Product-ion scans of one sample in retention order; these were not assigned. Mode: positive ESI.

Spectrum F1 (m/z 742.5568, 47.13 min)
strong (>30%): 184.0723
medium (5-30%): 742.5530 740.5071 739.9528 738.4958 729.5720 706.5500 673.4026 603.5220 601.5194 537.4778 466.5242 463.2157 375.2473 338.2744 269.2209 203.9905 185.0853 164.0063 146.9724 120.9677 98.9901

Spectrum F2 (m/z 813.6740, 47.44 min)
strong (>30%): 813.6793 184.0731
medium (5-30%): 811.7428 811.6449 811.6299 811.5199 810.6135 786.5719 742.5702 630.5466 616.0765 229.1311 190.0130 186.0777 185.0721 151.1307 150.1300 146.9851 110.9602
weak (<5%): 124.9975

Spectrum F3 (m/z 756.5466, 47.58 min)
strong (>30%): 184.0738
medium (5-30%): 756.5504 185.0760
weak (<5%): 754.5313 125.0018

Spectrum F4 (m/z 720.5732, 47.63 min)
strong (>30%): 720.5684 184.0720
medium (5-30%): 718.6647 718.5945 718.5435 718.0892 658.8044 583.5273 583.4831 579.5239 578.5300 577.4976 484.2849 364.2564 361.2690 266.2824 185.0751 164.0094 149.1320 129.0540 97.0649 95.0929

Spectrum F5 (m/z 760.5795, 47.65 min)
strong (>30%): 184.0743
medium (5-30%): 760.5853 185.0768
weak (<5%): 124.9973

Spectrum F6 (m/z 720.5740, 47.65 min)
strong (>30%): 720.5825 184.0733
medium (5-30%): 718.5663 649.4531 583.4880 577.5015 484.2747 364.2591 361.2761 279.2669 203.1819 185.0687 135.1233 125.0009
weak (<5%): 578.5027 365.2630 362.2935 133.1089 123.1165 93.0690

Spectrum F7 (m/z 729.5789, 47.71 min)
strong (>30%): 184.0745
medium (5-30%): 729.5729 726.5296 725.5182 685.4527 641.4357 591.5793 500.3525 362.2878 185.0791 146.9862
weak (<5%): 727.4839

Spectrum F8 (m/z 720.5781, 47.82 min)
strong (>30%): 184.0728
medium (5-30%): 718.5555 718.1157 583.5040 578.5273 577.5073 364.2524 361.2729 308.3006 203.1771 185.1066 185.0732 124.9997 105.0699
weak (<5%): 717.1579 269.2284 266.2790 159.1168 157.8504 135.1163 135.0459 131.0822

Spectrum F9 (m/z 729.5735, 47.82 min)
strong (>30%): 184.0735
medium (5-30%): 729.5814 726.5715 726.4852 725.5267 685.4457 669.4664 618.7471 585.4997 584.5000 532.7897 362.2951 361.2826 185.0788 146.9818 124.9993

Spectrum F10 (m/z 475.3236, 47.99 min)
strong (>30%): 475.3250
medium (5-30%): 299.1886
weak (<5%): 457.3071

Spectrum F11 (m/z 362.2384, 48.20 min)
strong (>30%): 362.2414
medium (5-30%): 360.3510 304.8478 300.8865 282.8764 240.1049 240.0510 226.9526 158.0405

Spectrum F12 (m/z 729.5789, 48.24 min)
strong (>30%): 184.0741
medium (5-30%): 727.4857 726.5499 725.5470 694.4746 685.4419 667.4761 666.4564 665.5912 362.2752 186.0841 185.0778 146.9905 125.0021

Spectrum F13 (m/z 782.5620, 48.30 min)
strong (>30%): 184.0752
medium (5-30%): 782.5669 599.4976 577.5131 185.0750 146.9818
weak (<5%): 723.4956 601.5074 600.5051 578.5291 124.9999

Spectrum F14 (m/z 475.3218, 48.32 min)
strong (>30%): 475.3265
medium (5-30%): 473.3342

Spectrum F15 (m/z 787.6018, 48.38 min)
strong (>30%): 184.0745
medium (5-30%): 787.6020 785.5822 784.5782 784.5710 783.5694 782.5552 579.5124 578.5279 207.9928 186.0759 185.1067 146.9813
weak (<5%): 751.5771 730.4828 729.5012 600.4981 578.4934 247.2529 185.0768 165.1618 120.9649

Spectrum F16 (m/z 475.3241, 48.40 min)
strong (>30%): 475.3260 473.3435
medium (5-30%): 461.9664 135.0020 118.9999
weak (<5%): 270.9786 136.0783

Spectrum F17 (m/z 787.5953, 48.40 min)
strong (>30%): 184.0732
medium (5-30%): 787.5892 785.5865 784.5798 783.5685 782.5619 601.5139 185.0774
weak (<5%): 723.5088 605.5448 603.5228 599.5095 580.5089 577.5415 502.3188 207.9905 186.0674 166.0597 164.0023 146.9765 133.1031 124.9971

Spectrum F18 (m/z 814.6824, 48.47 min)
strong (>30%): 184.0732
medium (5-30%): 814.6929 812.6603 812.5967 812.4982 811.6761 811.6039 810.5832 805.5988 804.5806 804.5205 782.5775 757.4908 746.4985 673.5007 597.4766 511.2958 472.2514 185.0786 150.1274 146.9788

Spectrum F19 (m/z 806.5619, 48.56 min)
strong (>30%): 806.5681 804.5529 623.5054 621.4803 184.0722 146.9827
medium (5-30%): 803.5953 748.4963 747.4887 746.4761 745.4936 745.4709 626.5215 625.5131 624.4991 622.4754 603.5298 601.5189 599.5139 489.2386 313.2788 185.0721

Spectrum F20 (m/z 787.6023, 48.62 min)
strong (>30%): 184.0738
medium (5-30%): 787.6138 785.5848 784.5787 783.5770 782.5625 605.5682 185.0741 146.9813
weak (<5%): 770.5541 761.5677 725.5669 601.5065 600.4834 599.5037 579.5385 307.9973 186.0765 183.9806 125.0067 121.0845 105.1128

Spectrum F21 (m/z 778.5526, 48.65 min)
strong (>30%): 599.4999 577.5185 184.0735 146.9822
medium (5-30%): 776.5931 774.5900 753.6104 753.4903 726.5877 725.5375 723.4822 600.5146 578.5381 571.5042 441.2510 392.3002 389.2975 381.1777 273.9774 185.0728 151.1483 123.1166

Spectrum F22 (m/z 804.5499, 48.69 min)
strong (>30%): 804.5439 623.4835 621.4935 184.0719 146.9808
medium (5-30%): 802.5491 802.5302 801.6906 782.5535 749.4969 747.4751 746.5067 625.5311 625.5017 624.5062 623.5186 622.4758 601.5012 504.3381 291.8607 264.2386 149.1416

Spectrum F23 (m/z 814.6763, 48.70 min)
strong (>30%): 184.0735 150.1273
medium (5-30%): 814.6683 812.6195 812.5379 811.6458 811.5751 811.4838 810.5674 782.6346 782.5646 754.5139 682.4117 671.4995 631.5096 629.5316 621.4675 547.4603 207.9919 194.1368 151.1277 146.9840

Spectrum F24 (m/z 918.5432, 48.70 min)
strong (>30%): 851.5746 850.5387 806.5511 789.9797 783.5794 782.5576 184.0726

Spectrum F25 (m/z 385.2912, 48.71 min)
strong (>30%): 385.2928
medium (5-30%): 379.6835

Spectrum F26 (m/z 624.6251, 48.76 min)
strong (>30%): 624.6255 341.3595 340.3586 311.2970
medium (5-30%): 620.9211 359.3704 358.3651 342.3630 312.2956 130.9446
weak (<5%): 621.7097 621.4341 621.3928 563.3843 314.3094 313.2969 301.9461 121.0194

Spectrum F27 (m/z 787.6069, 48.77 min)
strong (>30%): 784.5729 184.0727
medium (5-30%): 787.6074 785.5776 783.5704 185.0738 146.9828
weak (<5%): 784.2336 782.5581 666.4896 650.5312 649.5187 605.5595 601.5161 600.4785 599.4692 599.4281 474.3289 186.0770 164.0104 124.9958 64.0026

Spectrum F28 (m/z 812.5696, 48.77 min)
strong (>30%): 184.0733
medium (5-30%): 810.6025 810.5074 809.5844 808.5790 804.5283 782.5810 629.5235 627.5355 626.4890 625.4963 265.2876 263.2290 207.9991 151.1237 150.1288 146.9841 124.9952 122.1654 109.0939
weak (<5%): 626.5309 542.4687

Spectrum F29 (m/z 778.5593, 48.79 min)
strong (>30%): 184.0733 146.9813
medium (5-30%): 767.6002 760.5814 757.5427 754.5248 725.5981 723.4767 621.4782 600.4939 599.5015 578.5231 577.5159 575.5197 512.3161 500.3119 413.2005 412.7601 387.2713 307.3139 206.0584 185.0785

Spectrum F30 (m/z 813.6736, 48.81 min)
strong (>30%): 184.0730 150.1282
medium (5-30%): 813.6807 811.6635 811.5914 810.5896 809.5977 807.5653 806.5764 782.5560 743.6055 742.5408 673.4888 628.5149 627.5250 626.4930 604.5334 215.1796 207.9986 185.0789 164.0082 146.9822

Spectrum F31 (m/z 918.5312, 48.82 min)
strong (>30%): 850.5099 789.9707 783.5978 782.5797 725.5649 723.4854 599.5071 577.5197 265.2814

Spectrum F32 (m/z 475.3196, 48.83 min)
strong (>30%): 475.3228
medium (5-30%): 473.3430 398.4476

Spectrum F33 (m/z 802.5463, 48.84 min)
strong (>30%): 802.5565 782.5677 747.4913 623.4984 622.4762 621.4910 601.5208 599.5034 313.2804 313.2598 184.0739 146.9805 136.1125
medium (5-30%): 800.6625 800.5623 800.5096 799.6596 794.6114 748.5061 747.5679 624.5079 165.0038

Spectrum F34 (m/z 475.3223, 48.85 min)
strong (>30%): 475.3273
weak (<5%): 473.3489 473.3130 473.2678 457.3156 137.0048

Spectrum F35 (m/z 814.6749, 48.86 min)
strong (>30%): 184.0733
medium (5-30%): 812.5872 811.6392 811.5958 810.6103 810.5477 806.5733 804.5573 783.5618 782.5720 755.5026 743.5803 742.5583 725.5914 628.5381 621.4607 605.5461 264.2493 185.0726 151.1269 150.1262 146.9804

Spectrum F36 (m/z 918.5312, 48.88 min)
strong (>30%): 918.5406 789.9846 783.5903 782.5633 725.5472 601.5189 526.3218

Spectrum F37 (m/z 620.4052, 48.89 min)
strong (>30%): 620.4053 340.3582 311.2971
medium (5-30%): 618.5294 618.4506 617.4420 560.7545 532.3698 358.3670 312.3042

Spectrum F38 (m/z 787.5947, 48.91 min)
strong (>30%): 784.5789 184.0738
medium (5-30%): 787.5924 785.5930 783.5665 752.5078 725.5430 602.5240 600.5027 599.4889 578.5230 185.0740 146.9807 124.9944
weak (<5%): 785.8035 785.7114 542.4787 507.5637 488.4345 186.0791 183.2128 164.0069

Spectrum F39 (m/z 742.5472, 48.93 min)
strong (>30%): 184.0731 146.9801
medium (5-30%): 742.5459 740.5435 739.5401 726.5761 725.5634 704.5624 684.4895 683.4846 604.5473 603.5275 542.4741 537.5294 537.4873 313.2736 280.2813 261.2679 191.1791 135.1181 124.9960 120.9675

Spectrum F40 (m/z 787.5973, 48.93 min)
strong (>30%): 784.5829 184.0734
medium (5-30%): 787.6003 785.5761 783.5665 725.5231 601.5096 185.0759 166.0596 146.9829
weak (<5%): 726.5306 724.4911 662.7542 636.2673 605.4903 603.5129 579.5327 578.5617 542.4649 186.0806 167.9762 125.0035

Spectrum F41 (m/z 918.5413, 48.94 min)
strong (>30%): 918.5485 852.5781 850.5527 783.5728 782.5539 723.4927 688.5339 599.5053 546.8540

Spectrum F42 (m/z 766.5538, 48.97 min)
strong (>30%): 184.0744
medium (5-30%): 766.5521 762.5828 760.5958 754.5190 726.6069 726.5317 725.5582 707.5170 667.4729 627.5397 625.5397 599.4928 577.5066 571.4762 542.4950 467.3277 164.0105 146.9822
weak (<5%): 764.5511 624.5120 123.1231

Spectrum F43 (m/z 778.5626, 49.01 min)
strong (>30%): 723.4904 599.5013 184.0729 146.9791
medium (5-30%): 776.5580 772.5087 760.5485 754.5233 725.5665 725.5301 724.4827 721.5116 666.4522 600.5106 598.4937 597.4755 578.5204 577.5153 467.2579 391.2847 164.0150 154.0275

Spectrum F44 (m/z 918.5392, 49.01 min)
strong (>30%): 784.5653 783.5766 782.5652 753.5961 724.4699 599.4960 577.5357 146.9804

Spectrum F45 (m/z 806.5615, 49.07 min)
strong (>30%): 806.5698 623.5010 184.0740 146.9830
medium (5-30%): 804.5472 749.5293 748.5023 747.4965 746.4611 743.5332 742.5487 625.5101 624.5032 622.4753 621.4760 603.5346 602.5229 601.5142 599.4858 247.2454 185.0703 148.9906

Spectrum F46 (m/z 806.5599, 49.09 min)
strong (>30%): 806.5627 184.0736 146.9816
medium (5-30%): 804.5565 748.5001 747.4938 625.5047 624.5048 623.4980 622.4921 621.4868 602.5311 601.5164 313.2700 185.0752
weak (<5%): 783.5550 750.4951 626.5441 604.5325 240.2496 203.1802 135.1129

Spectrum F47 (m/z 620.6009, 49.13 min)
strong (>30%): 340.3598 311.2911
medium (5-30%): 618.3657 617.4792 358.3668 341.3628 340.1656 314.3413 312.2930

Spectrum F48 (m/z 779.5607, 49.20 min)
strong (>30%): 723.4929 599.4969 184.0724 146.9823
medium (5-30%): 777.5731 754.5516 725.5372 724.4973 724.4844 721.4971 638.5709 601.5062 600.4886 597.4757 578.5331 577.5174 390.2881 389.3041 265.2614 185.0728 125.0986 125.0008

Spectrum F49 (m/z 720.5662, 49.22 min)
strong (>30%): 542.4950 184.0723
medium (5-30%): 720.5580 718.5660 717.6153 666.4844 578.5339 577.5221 543.4792 502.4895 364.2624 361.2769 280.2639 279.2694 185.0799 146.9868 145.9931 124.9967

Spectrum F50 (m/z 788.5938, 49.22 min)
strong (>30%): 184.0735
medium (5-30%): 788.6047 786.5824 785.5823 784.5605 754.5509 733.4969 727.5809 726.5472 725.5450 666.4961 666.4443 650.5141 649.5108 601.5356 599.4880 589.5449 579.5278 542.4998 185.0773 146.9810 124.9959

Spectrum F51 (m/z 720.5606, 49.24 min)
strong (>30%): 542.4910 184.0741
medium (5-30%): 720.5668 718.5685 708.3484 667.4733 666.4929 666.4597 642.7043 577.4988 520.5186 502.5050 364.2521 361.2802 280.2758 193.2027 185.0773 166.0676 146.9823

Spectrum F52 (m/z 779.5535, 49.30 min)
strong (>30%): 724.4982 723.4941 599.5012 184.0734 146.9808
medium (5-30%): 779.5455 777.5300 776.5626 756.5510 755.5545 754.5457 727.5785 725.5392 601.5339 600.5824 600.5079 577.5240 504.3672 412.2400 389.3004 269.2500 185.0730

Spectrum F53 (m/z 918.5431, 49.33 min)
strong (>30%): 915.7426 850.6108 783.5678 782.6069 782.5717 723.4804 146.9947

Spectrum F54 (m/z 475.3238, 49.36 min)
strong (>30%): 475.3264
medium (5-30%): 472.6056

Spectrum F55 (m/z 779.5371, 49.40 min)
strong (>30%): 723.4980 599.4988 184.0738 146.9823
medium (5-30%): 776.5594 775.5712 760.5660 754.5191 726.5845 725.5757 725.4865 724.5036 600.5139 599.5828 578.5273 577.5227 390.2897 389.3059 354.7397 185.0743 124.9951 109.1024

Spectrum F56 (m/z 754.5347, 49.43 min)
strong (>30%): 754.5349 184.0749 146.9826
medium (5-30%): 752.5181 751.5509 750.5500 725.5600 696.4570 695.4681 572.4727 571.4693 570.5255 569.4476 550.4842 549.4855 547.4679 542.4873 441.2406 390.2781 364.2498 361.2782 186.0800

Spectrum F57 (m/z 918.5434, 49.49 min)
strong (>30%): 783.5699 782.5883 723.5070 146.9792

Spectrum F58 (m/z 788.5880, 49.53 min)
strong (>30%): 784.5800 184.0730
medium (5-30%): 788.5817 786.5923 785.5901 760.5598 754.5308 726.5449 725.5463 666.4815 649.5070 648.5479 601.5175 542.4947 517.9827 339.3066 186.0810 185.0766 147.0104 146.9819 124.9955 124.0828

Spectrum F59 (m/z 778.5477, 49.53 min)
strong (>30%): 723.5092 600.5047 599.4974 184.0740 146.9816
medium (5-30%): 776.6343 776.5818 754.5455 754.4479 752.4963 726.5676 725.5515 724.5615 724.4739 666.4926 623.5076 594.9120 578.5587 577.5297 389.3051 291.2041 185.0852

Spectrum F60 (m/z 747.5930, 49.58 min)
strong (>30%): 184.0731
medium (5-30%): 747.6017 744.6112 744.5691 744.5536 743.6848 742.5757 742.5159 715.5117 609.5005 605.5369 604.5319 603.5150 569.4543 547.4652 390.2711 387.2795 364.2688 361.2647 220.0742 185.0795 119.0854

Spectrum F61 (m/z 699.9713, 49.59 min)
strong (>30%): 184.0740
medium (5-30%): 185.0756
weak (<5%): 699.9782 696.6347 364.2634 339.2802 337.2786 186.0807 166.0497 124.9980 104.1123

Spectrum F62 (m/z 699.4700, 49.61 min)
strong (>30%): 184.0735
medium (5-30%): 699.4736 185.0743
weak (<5%): 696.3877 364.2510 340.3049 339.2891 264.2849 193.0532 124.9986 104.1064 98.9854 94.9399

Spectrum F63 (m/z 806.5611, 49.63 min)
strong (>30%): 806.5692 184.0743 146.9799
medium (5-30%): 804.5493 782.5501 754.5286 750.5106 747.5055 745.4640 626.5314 625.5010 624.4991 623.4998 622.4755 621.4864 604.5452 604.5182 603.5539 601.5132 300.7107 287.7126 185.0755

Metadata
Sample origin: Homo sapiens
Mass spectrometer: maXis
Study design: Metabolomics of human cystic fibrosis lung tissue samples analysed by mass spectrometry.
Sample: method: maXis instrument; clinical group: cystic fibrosis; material: lung tissue
Title: CysticFibrosis LungTissue
Tags: Cysticn Fibrosis, lung
